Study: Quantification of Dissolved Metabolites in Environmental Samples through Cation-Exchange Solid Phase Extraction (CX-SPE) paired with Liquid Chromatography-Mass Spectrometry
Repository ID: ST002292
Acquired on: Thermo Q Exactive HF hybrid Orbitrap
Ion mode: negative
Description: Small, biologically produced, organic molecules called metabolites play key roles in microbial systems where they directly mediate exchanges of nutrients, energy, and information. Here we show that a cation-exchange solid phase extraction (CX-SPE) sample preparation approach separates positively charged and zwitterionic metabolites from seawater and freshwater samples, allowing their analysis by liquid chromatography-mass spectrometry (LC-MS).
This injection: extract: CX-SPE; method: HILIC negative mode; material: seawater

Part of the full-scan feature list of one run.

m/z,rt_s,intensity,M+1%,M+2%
204.089,410,6.8e4,-,-
228.089,410,6.2e4,-,-
227.105,410,5.7e4,-,-
108.039,410,5.2e4,-,-
189.089,410,4.5e4,-,-
242.105,410,3.9e4,-,-
93.020,410,3.8e4,-,-
133.051,411,3.2e5,-,-
118.040,411,3.0e5,-,-
107.024,411,2.2e5,-,-
186.078,411,2.2e5,-,-
93.008,411,1.8e5,-,-
138.067,411,1.8e5,-,-
149.046,411,1.7e5,-,-
108.056,411,1.6e5,-,-
189.078,411,1.5e5,-,-
116.024,411,1.4e5,-,-
183.067,411,8.3e4,-,-
148.062,411,6.6e4,-,-
137.046,411,6.0e4,-,-
188.094,411,5.9e4,-,-
140.046,411,5.6e4,-,-
151.051,411,4.5e4,-,-
123.019,411,4.5e4,-,-
141.001,412,1.2e5,-,-
84.044,412,4.2e4,-,-
130.087,413,1.2e5,-,-
107.060,413,4.2e4,-,-
114.935,414,2.9e5,-,-
161.045,417,1.9e5,-,-
94.963,417,4.4e4,-,-
215.129,418,5.6e4,-,-
122.035,420,3.0e5,-,-
90.009,420,2.5e5,-,-
89.013,420,1.4e5,-,-
160.051,420,1.3e5,-,-
123.067,420,1.1e5,-,-
174.078,420,1.0e5,-,-
146.035,420,9.8e4,-,-
135.056,420,8.9e4,-,-
158.046,420,8.2e4,-,-
156.056,420,7.6e4,-,-
203.093,420,7.3e4,-,-
115.029,420,6.8e4,-,-
237.090,420,5.9e4,-,-
205.073,420,5.4e4,-,-
61.005,420,5.3e4,-,-
199.074,420,5.2e4,-,-
155.035,420,5.2e4,-,-
196.061,420,4.5e4,-,-
158.035,420,3.8e4,-,-
197.999,421,9.7e4,-,-
108.045,421,4.2e4,-,-
199.098,422,6.2e4,-,-
61.027,422,6.0e4,-,-
420.171,422,5.3e4,-,-
101.035,422,4.1e4,-,-
171.102,423,5.9e4,-,-
212.134,423,5.3e4,-,-
96.959,424,1.6e5,-,-
122.975,424,1.2e5,-,-
66.009,425,2.2e5,-,-
149.046,425,1.3e5,-,-
76.987,425,7.9e4,-,-
212.018,425,6.4e4,-,-
140.046,425,6.2e4,-,-
147.030,425,4.1e4,-,-
150.067,426,2.4e5,-,-
122.035,426,2.2e5,-,-
65.997,426,2.0e5,-,-
111.055,426,1.9e5,-,-
167.053,426,1.6e5,-,-
175.062,426,1.6e5,-,-
114.019,426,1.4e5,-,-
173.083,426,1.4e5,-,-
134.072,426,1.3e5,-,-
111.019,426,1.1e5,-,-
134.864,426,7.3e4,-,-
164.082,426,7.3e4,-,-
127.051,426,7.1e4,-,-
281.249,426,6.2e4,-,-
150.030,426,4.9e4,-,-
84.044,426,4.9e4,-,-
310.131,426,4.5e4,-,-
123.019,426,4.3e4,-,-
174.962,426,3.9e4,-,-
164.035,427,9.8e4,-,-
184.109,427,8.2e4,-,-
194.994,427,4.4e4,-,-
116.034,427,4.0e4,-,-
99.044,428,3.8e4,-,-
355.099,429,1.4e5,-,-
92.032,429,5.5e4,-,-
199.062,429,4.3e4,-,-
91.039,429,4.1e4,-,-
185.154,429,3.9e4,-,-
212.132,431,6.2e4,-,-
214.018,432,2.1e5,-,-
378.146,432,5.2e4,-,-
136.991,433,8.6e4,-,-
